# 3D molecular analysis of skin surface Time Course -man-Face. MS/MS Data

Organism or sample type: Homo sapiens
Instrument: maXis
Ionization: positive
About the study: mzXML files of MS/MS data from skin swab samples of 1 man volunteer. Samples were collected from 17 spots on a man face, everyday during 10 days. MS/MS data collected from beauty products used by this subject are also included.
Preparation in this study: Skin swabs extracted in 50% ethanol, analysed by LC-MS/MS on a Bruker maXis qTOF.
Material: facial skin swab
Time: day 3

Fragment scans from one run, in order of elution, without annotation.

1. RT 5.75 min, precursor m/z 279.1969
strong (>30%): 279.194
medium (5-30%): 169.124 222.189 224.936 259.126 263.121 263.192 266.164 267.819 277.181 277.214 277.272

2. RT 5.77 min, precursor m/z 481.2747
strong (>30%): 81.978 139.062 161.094 184.072 292.165 303.164 315.188 337.118 350.950 392.148 401.166 409.239 420.297 438.142 442.171 443.273 446.282 465.339 469.250 479.214 479.268 479.342

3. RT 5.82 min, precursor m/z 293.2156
strong (>30%): 137.056 158.849 226.149 232.982 235.202 246.135 249.214 255.108 274.186 276.213 291.152 291.191 291.248 291.682
medium (5-30%): 149.104

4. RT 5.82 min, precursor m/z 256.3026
strong (>30%): 256.301
medium (5-30%): 97.064 109.103 111.114 121.099 141.086 141.126 155.001 155.103 163.149 187.120 197.019 202.127 203.179 206.100 209.197 210.194 213.038 219.185 223.199 238.231 254.181

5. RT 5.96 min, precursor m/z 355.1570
strong (>30%): 102.917 136.921 142.936 143.894 147.077 217.074 221.955 243.124 263.227 289.149 290.134 295.167 295.194 301.720 313.180 314.160 314.291 315.202 331.188 340.128 341.138 350.905

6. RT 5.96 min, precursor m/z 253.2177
strong (>30%): 95.086 111.114 121.103 135.117 161.132 183.166 193.174 215.143 217.196 219.211 235.209 236.211
medium (5-30%): 90.084 97.066 110.099 112.081 113.095 115.076 125.127 141.090 166.849 184.929

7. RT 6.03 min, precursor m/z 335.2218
strong (>30%): 83.942 129.079 199.038 231.142 237.145 253.213 254.219 260.217 293.201 295.222 300.274 316.267 316.915 333.110 333.196 333.227 335.224
medium (5-30%): 83.865 155.143 162.091 258.310 318.284

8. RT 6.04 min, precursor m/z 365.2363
strong (>30%): 112.060 147.955 226.954 253.205 256.213 285.253 307.312 310.190 317.209 323.174 325.139 326.136 327.194 331.264 341.150 342.180 345.211 350.312 351.286 352.122 363.222 363.250

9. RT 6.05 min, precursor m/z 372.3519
strong (>30%): 121.909 152.966 221.803 282.273 283.146 284.289 315.194 323.256 334.313 335.165 335.296 336.314 336.323 338.691 344.185 354.358 355.322 369.377 369.679 370.180 370.303 370.359

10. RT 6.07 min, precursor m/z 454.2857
strong (>30%): 371.150 454.280
medium (5-30%): 116.002 133.082 142.983 238.891 251.162 282.282 287.196 288.746 331.176 339.182 340.220 357.151 373.723 374.174 377.237 392.192 405.174 412.216 429.181 452.289

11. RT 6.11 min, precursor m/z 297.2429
strong (>30%): 103.040 143.868 155.138 166.132 173.134 203.170 208.085 220.067 224.137 231.085 237.188 257.139 257.254 258.237 258.259 265.207 277.229 280.297 292.275 295.143 295.184 295.222

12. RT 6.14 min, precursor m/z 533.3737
strong (>30%): 399.180 531.373 533.366
medium (5-30%): 113.093 122.104 151.878 229.141 251.163 258.173 281.815 289.153 291.190 298.308 299.164 300.153 326.205 365.231 395.245 400.186 417.320 498.848 510.343
